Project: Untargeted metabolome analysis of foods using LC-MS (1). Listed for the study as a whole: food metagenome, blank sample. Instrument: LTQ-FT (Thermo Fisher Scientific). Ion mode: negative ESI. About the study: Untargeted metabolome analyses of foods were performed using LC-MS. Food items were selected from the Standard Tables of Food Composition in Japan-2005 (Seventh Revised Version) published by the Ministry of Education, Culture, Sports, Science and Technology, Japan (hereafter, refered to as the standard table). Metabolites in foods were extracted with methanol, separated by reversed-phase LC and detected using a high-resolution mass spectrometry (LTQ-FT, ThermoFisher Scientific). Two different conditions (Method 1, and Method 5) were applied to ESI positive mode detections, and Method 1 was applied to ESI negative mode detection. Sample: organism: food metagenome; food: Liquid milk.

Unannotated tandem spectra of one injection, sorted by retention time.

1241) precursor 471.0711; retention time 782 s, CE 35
425.0208 100
364.9894 31
189.0562 11
411.1042 10
244.7237 9
432.9829 8
364.1810 6
304.7677 4

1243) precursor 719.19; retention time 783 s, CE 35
377.1367 100
658.2570 20
626.3946 17
418.3400 13
550.5430 13
659.1693 12
555.9771 10
242.0667 9
683.3431 9
613.0790 8
376.0501 6
632.2812 6
318.3027 5
611.5612 5

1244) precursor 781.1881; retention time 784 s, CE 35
707.3242 100
721.1576 54
625.0377 40
613.1786 25
763.2206 14
498.9635 13
505.1049 12
621.0837 11
745.0848 10
645.3875 10
439.4506 10
307.1925 8
425.1411 7
743.4391 6

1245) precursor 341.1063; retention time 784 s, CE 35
160.9849 100
282.1067 36
324.1348 20
323.1851 18
179.2027 16
295.0140 14
256.7340 12
305.9760 12
244.0920 11
250.8983 11
296.7380 9
220.1843 8
202.9778 6
278.7197 6
219.1211 6

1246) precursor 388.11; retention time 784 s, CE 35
290.1930 100
342.1173 40
341.2036 17
162.0962 15
160.9683 15
281.8522 5

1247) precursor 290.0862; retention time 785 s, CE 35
272.1207 100
150.0325 66
170.0320 60
137.9866 46
194.0425 39
141.8466 38
180.0352 27
212.0827 25
168.0616 16
246.2538 15
200.0877 11
210.0091 11
125.9875 10
182.1746 9
231.1888 9
122.9569 8
253.9804 8
165.9305 8
120.9943 8
115.1034 8
140.1786 7
154.1101 7
252.1469 6
156.0479 6
201.7933 5
95.9454 5
199.0939 5
109.9031 5

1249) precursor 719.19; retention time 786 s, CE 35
377.0369 100
553.0356 55
439.1446 42
376.2076 42
658.6229 41
395.3034 32
478.0693 25
632.4379 18
361.1105 14
287.3608 11
436.3831 11
665.4807 10
315.2554 10
698.5015 10

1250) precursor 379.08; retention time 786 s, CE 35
161.0237 100
178.9662 33
162.0468 18
143.0084 7
179.9735 6
262.7648 6
318.0931 5
340.9075 4

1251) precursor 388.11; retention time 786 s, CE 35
290.1395 100
341.9744 40
160.9772 22
162.0777 15
340.9707 13
180.0797 4

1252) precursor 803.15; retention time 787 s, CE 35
461.1517 100
400.9160 42
341.0919 30
460.4991 27
299.0249 24
280.8064 19
743.2151 15
382.9704 14
300.2506 7
263.0918 6
301.0663 4

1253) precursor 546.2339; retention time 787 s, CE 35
387.0497 100
499.9813 65
340.9811 36
380.0067 14
422.0841 10
161.0581 9
439.9529 7

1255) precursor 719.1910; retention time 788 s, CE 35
438.8847 100
377.1462 42
597.7913 13
436.2715 13
560.0939 11
631.6448 10
700.2437 9
393.9349 8
671.8805 8
385.3848 7
604.4891 6
555.9771 6
572.4050 5

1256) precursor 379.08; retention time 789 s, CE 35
160.9444 100
179.0121 45
162.0218 24
179.9955 10
143.0169 8
262.8668 6
341.0196 6
162.9653 5

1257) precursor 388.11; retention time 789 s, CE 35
342.1058 100
290.1383 99
160.9716 45
162.0170 42
341.4031 34
370.1982 14
340.3412 11
179.9940 9
179.0194 6
281.8962 6
320.2199 5
299.1144 4

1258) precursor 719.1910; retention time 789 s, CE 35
379.1417 100
403.3146 42
674.7869 34
377.2725 16
441.0018 14
562.1121 9
559.5506 7
685.2358 7
560.7400 6

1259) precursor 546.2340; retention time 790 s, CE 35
387.0627 100
500.0959 61
341.1303 33
380.1209 14
421.8331 14
439.7581 13
161.1639 8
498.7681 6

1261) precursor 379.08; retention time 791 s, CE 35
160.9274 100
178.8994 40
162.0114 17
340.9967 10
179.8618 6
143.0656 6
163.0611 5
263.0933 5
280.8316 4
262.3191 4

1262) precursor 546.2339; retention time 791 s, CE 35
386.9835 100
500.2172 19
422.1814 17
380.0083 15
340.7538 11
452.0402 7
499.6026 7
377.2513 5
485.9742 5

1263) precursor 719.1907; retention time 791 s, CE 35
623.2335 100
685.2220 53
464.1599 34
300.1376 30
682.9583 26
661.1378 19
463.1989 13
702.9250 12
622.3110 10

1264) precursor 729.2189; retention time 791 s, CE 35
571.1830 100
386.7812 78
472.1312 48
526.8553 48
502.4596 44
711.1682 29
448.1288 27
690.9232 26
388.1155 22
665.6904 22
609.9872 22
465.3278 21
345.0617 20
684.3041 20
666.9745 19
712.2819 19
409.0816 17
205.0905 12
497.1802 12
584.9719 9
710.4326 8

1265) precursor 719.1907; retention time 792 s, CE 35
673.8889 100
463.3137 77
377.1051 47
445.2993 47
600.0764 41
438.1562 41
377.8062 36
546.2169 29
491.4738 25
560.3149 23
659.9048 23
618.7583 17

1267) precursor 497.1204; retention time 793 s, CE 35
154.9594 100

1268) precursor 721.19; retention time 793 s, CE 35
379.1915 100
536.0268 68
545.0772 26
380.0350 16
516.9606 10

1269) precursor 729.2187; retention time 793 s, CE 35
571.2183 100
632.3735 48
229.0485 42
387.7029 40
497.0427 35
669.8989 33
610.2109 26
713.2612 20
624.0212 16
409.0402 15
721.2729 11
633.6603 11
672.0070 9
388.4605 7
377.7520 7
712.3452 6
538.2610 6
369.3015 4
205.2380 4

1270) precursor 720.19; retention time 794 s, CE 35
378.1435 100
558.0453 95
702.3964 87
621.7783 85
560.0863 71
336.0643 64
592.0801 64
540.1231 61
437.1534 45
422.3587 37
528.8039 37
437.8013 31
486.0364 29
463.0576 29
546.1337 25
627.4149 22
632.9637 21
560.9699 19

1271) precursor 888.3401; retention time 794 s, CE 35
546.0358 100
387.1185 89
767.9874 39
781.8919 36
508.0499 36
851.8176 27
729.3306 22
412.2077 20
697.3338 20
658.4578 19
659.4459 11
728.4572 10
827.5852 9
674.2286 8
546.9263 7
854.5128 7

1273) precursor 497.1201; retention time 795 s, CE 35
155.0082 100

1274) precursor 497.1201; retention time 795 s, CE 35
154.9917 100
342.0958 29
400.1140 20
155.9651 20
479.9247 8
454.9579 7
459.9762 5
381.0935 4

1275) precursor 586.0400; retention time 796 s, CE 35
526.0761 100
304.0460 56
396.0684 43
482.1021 28
378.0389 25
568.0401 22
199.9746 17
436.2495 10
496.1596 8
288.0751 8
466.1304 7
550.1328 7
333.9866 5
258.0793 5

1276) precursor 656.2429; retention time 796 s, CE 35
496.9496 100
500.1074 56
313.8546 32
620.2158 18
421.4265 18
462.1630 12
558.1384 12
610.1153 8
618.2692 5

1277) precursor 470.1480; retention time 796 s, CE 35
154.9995 100

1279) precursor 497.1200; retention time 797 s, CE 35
154.9955 100

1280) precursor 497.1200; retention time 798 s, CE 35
400.0028 100
154.9738 66
342.2889 39
156.0600 36
454.8159 22
454.1290 17
341.6646 15
459.0340 15
409.8979 13
362.1234 13
240.8236 8
386.0724 6
293.8932 5
381.7327 4

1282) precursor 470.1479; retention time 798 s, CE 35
154.9711 100

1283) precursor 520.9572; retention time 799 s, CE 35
365.0583 100

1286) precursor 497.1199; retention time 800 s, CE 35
400.0167 100
155.0060 93
342.0107 22
156.0625 15
454.0823 12
313.0862 5
381.8765 4

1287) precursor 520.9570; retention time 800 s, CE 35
365.0425 100

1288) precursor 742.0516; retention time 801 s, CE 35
401.1304 100
586.1212 85
550.1446 84
573.9919 82
624.8586 78
612.4877 68
265.3135 58
548.0508 54
643.9012 39
561.8400 38
505.9778 33
618.7571 23
681.8587 21

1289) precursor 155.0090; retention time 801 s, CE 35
110.9851 100

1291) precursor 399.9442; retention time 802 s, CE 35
312.0380 100
355.9022 37
268.0201 18

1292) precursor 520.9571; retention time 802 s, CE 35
365.0084 100
239.1059 7
461.1890 4

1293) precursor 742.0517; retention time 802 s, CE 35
585.9272 100
550.0767 45
572.2089 16
488.0280 16
414.0305 14
620.2770 12
402.1510 11
681.3097 9
461.8729 8
534.2796 7
715.0953 7
654.2618 6
697.8441 5
576.3096 5
552.3090 5
723.8430 4
399.9537 4

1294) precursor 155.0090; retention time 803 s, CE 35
110.9024 100

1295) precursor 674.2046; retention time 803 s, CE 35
332.1443 100
272.1497 39
614.2998 9

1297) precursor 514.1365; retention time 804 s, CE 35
155.0112 100
470.1395 25
428.8755 23
425.8846 20
434.1531 18
310.7972 13
309.8914 12
403.0382 9
358.0502 6
496.2203 5
430.9314 4

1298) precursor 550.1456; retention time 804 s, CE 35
267.9448 100
490.2144 41
359.9572 39
505.9495 35
227.0625 24
461.9363 24
209.8693 13
357.2021 11
269.1341 11
417.8064 8
352.3024 8
358.1966 6
238.1796 5
328.2593 5
515.0321 4
310.1424 4
470.2220 4

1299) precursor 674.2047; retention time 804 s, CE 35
332.1938 100
272.1922 33
614.3761 11
290.1861 5

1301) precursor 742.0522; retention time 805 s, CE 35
573.9832 100
549.9706 51
309.1700 22
470.2146 16
618.6649 12
591.2849 10
401.0181 9
435.1794 8
413.1660 7
527.8404 7
697.3885 7
644.4011 7
637.8979 6
315.1461 6
406.2342 5
611.1080 4

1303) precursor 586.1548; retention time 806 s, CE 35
304.0406 100
258.2007 73
288.2168 54
376.3252 47
507.9482 45
495.7083 41
401.1360 35
482.1087 31
378.3188 20
526.0441 20
215.0088 12

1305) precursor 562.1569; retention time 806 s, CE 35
191.0586 100
464.3237 10
412.0900 8
398.1245 5

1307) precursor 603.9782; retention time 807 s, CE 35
435.9771 100
411.8188 13
585.5876 10
453.4713 6
543.1573 5
413.2662 5
